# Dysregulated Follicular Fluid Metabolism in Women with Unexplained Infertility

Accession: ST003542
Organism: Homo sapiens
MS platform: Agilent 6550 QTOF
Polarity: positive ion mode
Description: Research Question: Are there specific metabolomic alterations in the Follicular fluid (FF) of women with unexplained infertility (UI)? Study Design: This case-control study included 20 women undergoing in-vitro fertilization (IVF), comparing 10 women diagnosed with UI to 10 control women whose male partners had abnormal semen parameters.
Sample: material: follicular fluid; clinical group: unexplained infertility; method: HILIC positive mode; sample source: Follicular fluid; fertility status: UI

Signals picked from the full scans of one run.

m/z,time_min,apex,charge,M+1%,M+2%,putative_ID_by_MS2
315.2237,5.73,8.4e3,-,-,-,
413.2666,5.73,8.4e3,-,-,-,
509.2169,5.80,8.0e4,1,21,-,
421.1660,5.86,3.8e5,1,14,3,
333.1131,5.86,1.7e5,1,11,3,
120.0795,5.86,5.5e4,-,-,-,
204.1217,5.93,2.1e5,-,-,-,
416.2103,5.98,2.9e5,1,16,3,
573.3198,5.98,3.8e4,-,-,-,
601.3507,5.98,3.2e4,-,-,-,
399.1835,5.98,1.7e4,1,19,-,
437.1381,5.98,1.5e4,1,17,-,
675.1711,5.98,1.1e4,1,37,-,
174.1219,5.98,8.8e3,-,-,-,
455.1156,6.05,1.0e5,1,21,-,
188.0691,6.05,4.1e4,-,-,-,
454.1185,6.05,2.0e4,-,-,-,
462.1042,6.05,1.1e4,-,-,-,
258.1684,6.12,1.5e4,-,-,-,
388.1448,6.12,1.0e4,-,-,-,
585.2653,6.12,9.1e3,-,-,-,
384.1117,6.12,9.0e3,-,-,-,
245.0615,6.17,7.1e4,1,10,-,
247.1081,6.17,1.2e4,-,-,-,
289.0876,6.23,1.8e5,1,9,-,
164.9278,6.23,9.2e3,-,-,-,
224.1289,6.23,9.1e3,-,-,-,
377.1397,6.29,3.1e5,1,13,3,
460.2361,6.29,2.2e5,1,17,14,
465.1914,6.29,1.9e5,1,17,4,
372.1840,6.29,1.3e5,1,14,3,
279.1351,6.29,9.5e4,-,-,-,
113.1063,6.29,3.5e4,-,-,-,
334.1769,6.29,2.7e4,1,23,-,
393.1134,6.29,1.1e4,-,-,-,
562.3044,6.29,9.2e3,-,-,-,
443.2089,6.29,9.0e3,-,-,-,
680.3670,6.29,8.2e3,-,-,-,
481.1640,6.29,8.1e3,-,-,-,
518.2762,6.29,7.6e3,-,-,-,
332.1609,6.29,7.5e3,-,-,-,
297.1457,6.34,2.5e5,1,15,4,
283.1303,6.34,2.3e5,1,16,4,
212.0935,6.34,2.3e5,1,10,4,
336.1564,6.34,2.0e5,1,17,-,
350.1720,6.34,1.8e5,1,18,-,
320.1614,6.34,1.1e5,1,18,-,
185.1382,6.34,1.0e5,1,10,-,
352.1874,6.34,1.0e5,1,18,-,
265.1196,6.34,8.9e4,-,-,-,
368.1823,6.34,8.3e4,1,19,-,
423.2243,6.34,7.9e4,1,23,-,
421.2073,6.34,6.8e4,1,22,-,
397.2088,6.34,6.1e4,1,21,-,
199.1534,6.34,5.7e4,1,11,-,
391.1979,6.34,5.4e4,1,23,-,
169.1432,6.34,5.2e4,1,11,-,
407.1931,6.34,5.1e4,1,24,-,
326.1722,6.34,5.1e4,1,19,-,
405.2133,6.34,4.8e4,1,25,-,
242.1957,6.34,4.1e4,-,-,-,
468.2465,6.34,4.0e4,1,24,-,
379.1982,6.34,3.8e4,-,-,-,
128.1167,6.34,3.7e4,-,-,-,
393.2135,6.34,3.7e4,1,26,-,
240.1241,6.34,3.3e4,1,14,-,
476.2501,6.34,3.2e4,1,26,-,
256.1747,6.34,3.2e4,-,-,-,
439.2189,6.34,3.2e4,-,-,-,
228.1798,6.34,3.1e4,-,-,-,
364.1878,6.34,2.9e4,1,29,-,
411.2245,6.34,2.9e4,1,23,-,
466.2658,6.34,2.9e4,1,28,-,
281.1500,6.34,2.7e4,-,-,-,
407.2275,6.34,2.7e4,1,26,-,
355.1661,6.34,2.7e4,1,29,-,
171.1589,6.34,2.7e4,-,-,-,
114.1018,6.34,2.6e4,-,-,-,
240.1796,6.34,2.6e4,-,-,-,
482.2606,6.34,2.6e4,-,-,-,
492.2460,6.34,2.4e4,-,-,-,
270.1902,6.34,2.3e4,-,-,-,
313.2321,6.34,2.3e4,1,18,-,
464.2500,6.34,2.2e4,-,-,-,
340.1881,6.34,2.1e4,1,22,-,
450.2358,6.34,2.0e4,-,-,-,
478.2298,6.34,2.0e4,-,-,-,
305.1123,6.34,2.0e4,-,-,-,
437.2403,6.34,2.0e4,1,46,-,
299.2164,6.34,1.9e4,-,-,-,
176.0720,6.34,1.9e4,-,-,-,
435.2261,6.34,1.8e4,-,-,-,
366.2028,6.34,1.8e4,-,-,-,
234.0752,6.34,1.7e4,-,-,-,
462.2688,6.34,1.7e4,-,-,-,
157.1434,6.34,1.7e4,-,-,-,
553.2974,6.34,1.7e4,-,-,-,
419.1922,6.34,1.7e4,-,-,-,
354.2582,6.34,1.6e4,-,-,-,
189.1697,6.34,1.5e4,-,-,-,
311.1610,6.34,1.5e4,-,-,-,
547.2867,6.34,1.5e4,-,-,-,
254.1952,6.34,1.5e4,-,-,-,
125.1109,6.34,1.4e4,-,-,-,
116.1056,6.34,1.4e4,-,-,-,
433.2082,6.34,1.4e4,-,-,-,
535.2877,6.34,1.3e4,-,-,-,
348.1555,6.34,1.3e4,-,-,-,
636.3382,6.34,1.2e4,-,-,-,
478.2651,6.34,1.2e4,-,-,-,
311.2146,6.34,1.2e4,-,-,-,
246.1904,6.34,1.2e4,-,-,-,
533.2719,6.34,1.2e4,-,-,-,
156.1479,6.34,1.1e4,-,-,-,
213.1689,6.34,1.1e4,-,-,-,
260.2059,6.34,1.0e4,-,-,-,
256.2105,6.34,1.0e4,-,-,-,
317.2262,6.34,1.0e4,-,-,-,
521.2723,6.34,1.0e4,-,-,-,
324.1575,6.34,1.0e4,-,-,-,
327.2100,6.34,9.8e3,-,-,-,
325.2312,6.34,9.7e3,-,-,-,
533.3055,6.34,9.7e3,-,-,-,
551.3168,6.34,9.6e3,-,-,-,
362.1712,6.34,9.5e3,-,-,-,
111.0904,6.34,9.4e3,-,-,-,
490.2675,6.34,9.3e3,-,-,-,
419.2272,6.34,9.1e3,-,-,-,
592.3109,6.34,8.8e3,-,-,-,
606.3274,6.34,8.6e3,-,-,-,
175.1533,6.34,8.5e3,-,-,-,
268.1735,6.34,8.3e3,-,-,-,
380.2554,6.34,8.2e3,-,-,-,
367.2023,6.34,8.1e3,-,-,-,
382.1994,6.34,8.1e3,-,-,-,
183.1589,6.34,8.1e3,-,-,-,
331.2416,6.34,7.9e3,-,-,-,
344.1689,6.34,7.9e3,-,-,-,
327.2481,6.34,7.8e3,-,-,-,
381.2106,6.34,7.8e3,-,-,-,
284.2087,6.34,7.5e3,-,-,-,
354.1671,6.39,1.3e5,-,-,-,
116.0694,6.39,6.7e4,1,7,-,
322.1770,6.39,6.2e4,1,20,-,
425.2050,6.39,4.0e4,1,23,-,
494.2616,6.39,3.9e4,-,-,-,
409.2085,6.39,3.4e4,1,24,-,
452.2506,6.39,3.1e4,1,29,-,
338.1708,6.39,2.8e4,-,-,-,
448.2553,6.39,2.8e4,1,32,-,
363.2031,6.39,2.7e4,-,-,-,
395.2289,6.39,2.7e4,1,29,-,
537.3024,6.39,2.3e4,1,31,-,
523.2873,6.39,2.2e4,1,31,-,
480.2451,6.39,2.2e4,1,28,-,
539.2835,6.39,2.1e4,1,34,-,
266.1054,6.39,2.0e4,-,-,-,
434.2397,6.39,1.8e4,-,-,-,
236.1471,6.39,1.8e4,-,-,-,
436.2535,6.39,1.7e4,-,-,-,
365.2179,6.39,1.6e4,-,-,-,
519.2909,6.39,1.6e4,1,36,-,
565.2995,6.39,1.5e4,-,-,-,
507.2908,6.39,1.5e4,-,-,-,
432.1495,6.39,1.4e4,1,28,-,
409.2422,6.39,1.4e4,-,-,-,
608.3396,6.39,1.2e4,-,-,-,
286.1297,6.39,1.2e4,-,-,-,
491.2946,6.39,1.1e4,-,-,-,
424.2545,6.39,1.1e4,-,-,-,
510.2565,6.39,1.0e4,-,-,-,
480.2778,6.39,9.5e3,-,-,-,
551.2817,6.39,9.5e3,-,-,-,
161.1633,6.39,9.1e3,-,-,-,
410.2411,6.39,9.1e3,-,-,-,
549.3005,6.39,8.9e3,-,-,-,
590.3269,6.39,7.6e3,-,-,-,
521.3050,6.39,7.6e3,-,-,-,
477.2810,6.39,7.4e3,-,-,-,
308.1617,6.44,5.7e4,-,-,-,
422.2392,6.44,1.9e4,-,-,-,
493.2770,6.44,1.4e4,-,-,-,
610.3166,6.44,1.4e4,-,-,-,
496.2414,6.44,1.2e4,-,-,-,
594.3239,6.44,1.2e4,-,-,-,
255.1361,6.44,9.4e3,-,-,-,
339.2007,6.44,9.1e3,-,-,-,
578.3281,6.44,8.8e3,-,-,-,
539.3151,6.44,8.6e3,-,-,-,
624.3350,6.44,8.6e3,-,-,-,
383.2296,6.50,3.3e4,1,22,-,
454.2658,6.50,2.9e4,1,30,-,
324.1924,6.50,2.4e4,1,26,-,
525.3021,6.50,1.9e4,1,31,16,
509.3062,6.50,1.6e4,1,32,-,
438.2683,6.50,1.1e4,1,37,-,
582.3263,6.50,1.1e4,-,-,-,
198.1222,6.50,7.3e3,-,-,-,
143.0800,6.57,1.0e5,1,7,-,
580.3425,6.57,1.0e4,1,37,-,
596.3390,6.57,9.4e3,-,-,-,
406.1526,6.57,7.4e3,-,-,-,
369.2138,6.63,4.9e4,1,21,-,
440.2503,6.63,3.9e4,1,26,8,
298.1774,6.63,2.4e4,1,17,-,
511.2877,6.63,2.0e4,1,32,-,
495.2895,6.63,1.3e4,1,36,-,
194.1161,6.63,1.3e4,-,-,-,
566.3264,6.63,9.7e3,-,-,-,
424.2493,6.63,9.6e3,-,-,-,
550.3493,6.63,8.6e3,-,-,-,
162.1115,6.70,1.1e6,1,7,-,C7H16NO3+
129.1008,6.70,1.0e4,-,-,-,
554.3283,6.70,9.2e3,1,36,-,
573.3199,6.77,3.5e4,1,32,10,
601.3510,6.77,2.9e4,-,-,-,
515.3167,6.77,1.2e4,1,35,-,
146.1161,6.77,1.1e4,-,-,-,
543.3475,6.77,9.6e3,1,41,-,
132.0758,6.83,3.8e5,-,-,-,C4H10N3O2+
276.1419,6.83,1.4e4,-,-,-,
294.1522,6.83,1.1e4,-,-,-,
497.3074,6.83,7.3e3,-,-,-,
159.0746,6.90,1.1e4,-,-,-,
146.0909,6.97,2.6e4,-,-,-,
158.1161,6.97,2.1e4,-,-,-,
129.0645,7.03,2.2e4,-,-,-,
262.1264,7.16,2.1e4,-,-,-,
280.1366,7.16,1.8e4,-,-,-,
130.0485,7.23,1.3e5,-,-,-,
252.1435,7.23,5.8e4,1,11,-,
258.1081,7.23,5.4e4,-,-,-,
147.0751,7.23,3.0e4,-,-,-,C5H11N2O3+
175.1174,7.23,1.0e4,-,-,-,
365.1029,7.30,4.2e4,1,13,-,
239.1046,7.35,3.1e5,-,-,-,
261.0862,7.35,1.1e5,-,-,-,
283.0676,7.35,2.1e4,-,-,-,
483.2910,7.35,9.5e3,-,-,-,
159.0741,7.55,1.1e4,-,-,-,
463.1012,7.68,1.4e4,1,27,-,
266.1191,7.75,1.1e4,1,27,-,
469.1308,8.22,1.1e4,1,26,-,
471.0890,8.27,9.6e3,-,-,-,
674.1744,8.53,7.7e3,-,-,-,
338.3391,8.60,1.4e4,-,-,-,
250.9856,8.65,2.2e4,-,-,-,
456.1173,9.49,2.7e4,-,-,-,
675.1716,9.49,1.6e4,-,-,-,
454.1187,9.62,2.6e4,-,-,-,
360.0954,9.62,8.1e3,-,-,-,
457.1153,9.75,1.1e4,-,-,-,
455.1160,9.81,1.3e5,-,-,-,
402.2094,9.81,9.8e3,-,-,-,
139.0490,10.97,3.6e4,1,7,-,
174.0855,12.66,7.5e3,-,-,-,
119.0147,13.38,1.1e4,-,-,-,
131.0144,13.57,3.4e4,-,-,-,
254.1035,13.64,7.5e3,-,-,-,
161.0599,13.69,1.3e4,-,-,-,
330.1458,13.69,7.8e3,-,-,-,
161.0442,13.87,1.4e4,-,-,-,
159.0461,14.19,4.4e5,-,-,-,C7H11O2S+
162.0542,14.19,1.0e4,-,-,-,
138.0265,14.24,7.2e3,-,-,-,
251.0328,14.41,1.7e4,-,-,-,
136.0604,14.47,2.6e4,-,-,-,
112.0492,14.47,8.0e3,-,-,-,
136.0109,15.20,1.4e4,-,-,-,
137.0253,15.27,9.6e4,-,-,-,
218.0825,15.27,1.8e4,-,-,-,
437.2030,15.45,1.1e4,-,-,-,
147.0460,15.45,1.0e4,-,-,-,
191.0719,15.50,4.2e4,-,-,-,
366.1669,15.50,2.3e4,-,-,-,
121.0313,15.50,2.0e4,-,-,-,
250.0777,15.50,9.6e3,-,-,-,
160.0479,15.55,4.3e4,-,-,-,
237.0586,15.55,2.2e4,1,9,-,
135.0099,15.63,2.0e5,-,-,-,
120.0100,15.63,2.5e4,-,-,-,
133.0303,15.63,1.5e4,-,-,-,
275.1035,15.67,1.0e5,-,-,-,
380.1831,15.67,2.1e4,-,-,-,
263.1038,15.67,1.5e4,-,-,-,
177.0563,15.73,1.2e5,1,11,-,
246.0772,15.73,9.0e3,-,-,-,
360.1554,15.73,8.3e3,-,-,-,
163.0410,15.73,8.0e3,-,-,-,
249.0747,15.85,7.9e4,-,-,-,
262.0699,15.85,1.8e4,-,-,-,
235.0597,15.91,6.6e5,1,10,-,
204.0672,15.91,8.5e4,1,12,-,
276.1040,15.91,1.4e4,-,-,-,
451.2210,15.91,9.8e3,-,-,-,
277.1042,15.91,9.2e3,-,-,-,
144.1007,15.98,1.6e4,-,-,-,
116.9993,16.09,4.2e4,-,-,-,
289.1191,16.21,1.5e4,1,23,-,
151.0404,16.21,1.4e4,-,-,-,
346.1404,16.27,2.3e4,-,-,-,
341.2188,16.27,1.0e4,-,-,-,
266.1190,16.27,7.6e3,-,-,-,
246.2404,16.44,8.4e3,-,-,-,
274.2719,16.51,8.0e4,1,17,-,
310.1622,16.51,1.6e4,-,-,-,
251.0833,16.51,7.5e3,-,-,-,
516.3858,16.51,7.4e3,-,-,-,
230.2457,16.56,3.9e4,1,15,-,
302.3030,16.56,3.1e4,1,21,69,
284.3287,16.56,2.6e4,1,21,-,
330.3339,16.56,2.4e4,1,23,51,
258.2766,16.56,1.9e4,1,18,-,
250.0804,16.56,1.6e4,-,-,-,
344.3131,16.56,1.3e4,1,22,-,
232.0737,16.56,9.1e3,-,-,-,
272.2560,16.56,8.5e3,-,-,-,
379.2342,16.56,8.4e3,-,-,-,
609.2764,16.62,8.1e4,1,33,7,C33H41N2O9+
601.3505,16.62,2.0e4,1,34,-,
326.3752,16.62,1.3e4,-,-,-,
358.3648,16.62,1.3e4,1,24,-,
286.3079,16.62,1.2e4,-,-,-,
543.3472,16.62,1.1e4,1,37,-,
372.3440,16.62,1.0e4,-,-,-,
384.3432,16.62,1.0e4,-,-,-,
338.3395,16.69,2.0e5,1,22,3,
391.2817,16.69,1.3e5,1,22,-,
149.0245,16.69,8.7e4,1,9,-,
377.0017,16.69,3.9e4,1,15,49,
413.2624,16.69,1.3e4,-,-,-,
419.3124,16.74,7.3e4,1,27,-,
375.0036,16.74,1.9e4,1,14,-,
488.3902,16.74,1.5e4,-,-,-,
425.2637,16.74,1.3e4,-,-,-,
511.3355,16.74,1.0e4,-,-,-,
531.4033,16.80,4.0e4,-,-,-,
662.4952,16.80,3.5e4,-,-,-,
516.4190,16.80,2.4e4,1,30,-,
447.3430,16.80,2.0e4,-,-,-,
327.2499,16.80,1.2e4,-,-,-,
573.3192,16.80,1.1e4,1,36,-,
703.5682,16.80,1.1e4,-,-,-,
523.3554,16.80,9.5e3,-,-,-,
758.5638,16.87,5.0e4,1,43,-,PC 34:2; C42H80NO8P [M+H]+
782.5625,16.87,2.6e4,1,44,-,
375.2589,16.87,2.2e4,2,47,-,
784.5780,16.87,2.1e4,1,42,-,
544.4523,16.87,1.6e4,-,-,-,
806.5620,16.87,9.3e3,-,-,-,
502.6719,16.87,8.4e3,3,74,-,
808.5764,16.87,7.2e3,-,-,-,
537.5311,16.92,6.9e4,-,-,-,
786.5940,16.92,3.4e4,1,44,22,
515.4087,16.92,2.8e4,-,-,-,
532.4335,16.92,2.2e4,-,-,-,
760.5769,16.92,2.1e4,1,34,14,
810.5941,16.92,2.0e4,1,45,-,
296.2122,16.92,8.4e3,2,32,-,
663.4499,16.99,3.1e5,1,43,8,
565.5624,16.99,7.2e4,1,35,-,
680.4748,16.99,2.6e4,1,46,-,C42H67NO4P+
812.6081,16.99,1.3e4,1,45,-,
607.3858,16.99,1.1e4,-,-,-,
722.5021,16.99,8.5e3,-,-,-,
241.2016,16.99,8.5e3,2,30,-,
515.3167,16.99,8.5e3,1,34,-,
361.0920,17.06,3.2e4,1,24,10,
813.6772,17.06,1.9e4,1,51,-,
600.5146,17.06,1.2e4,-,-,-,
787.6615,17.06,1.2e4,1,54,-,
226.1780,17.06,8.2e3,-,-,-,
628.5454,17.12,2.1e4,1,35,-,
593.5928,17.12,1.5e4,1,36,-,
250.9854,17.18,1.6e4,-,-,-,
656.5769,17.26,3.2e4,1,41,-,TG 36:0; C39H74O6 [M+NH4]+
815.6921,17.26,1.5e4,1,48,17,
682.5923,17.26,1.3e4,1,43,-,
684.6076,17.31,3.5e4,1,43,-,
710.6228,17.31,1.0e4,1,47,-,
177.1368,17.31,9.2e3,-,-,-,
756.6283,17.31,7.2e3,1,64,-,
712.6387,17.38,2.6e4,1,41,-,
738.6537,17.38,1.2e4,1,45,-,
764.6689,17.38,8.8e3,-,-,-,
740.6691,17.45,2.4e4,1,46,-,
766.6852,17.45,2.3e4,1,45,-,
792.7011,17.45,2.3e4,1,50,-,
754.6846,17.45,9.4e3,1,49,-,
778.6849,17.45,8.4e3,-,-,-,
794.7168,17.51,4.2e4,1,47,-,
896.7630,17.51,3.7e4,1,59,-,
768.7006,17.51,2.9e4,1,44,-,
806.7164,17.51,2.3e4,1,49,-,
780.7008,17.51,2.1e4,1,49,-,
359.3126,17.51,1.3e4,1,26,-,
818.7163,17.51,1.3e4,1,55,-,
832.7313,17.51,8.5e3,-,-,-,
369.3481,17.51,8.2e3,1,28,-,
898.7775,17.58,6.2e4,1,53,-,C57H100O6 [M+NH4]+
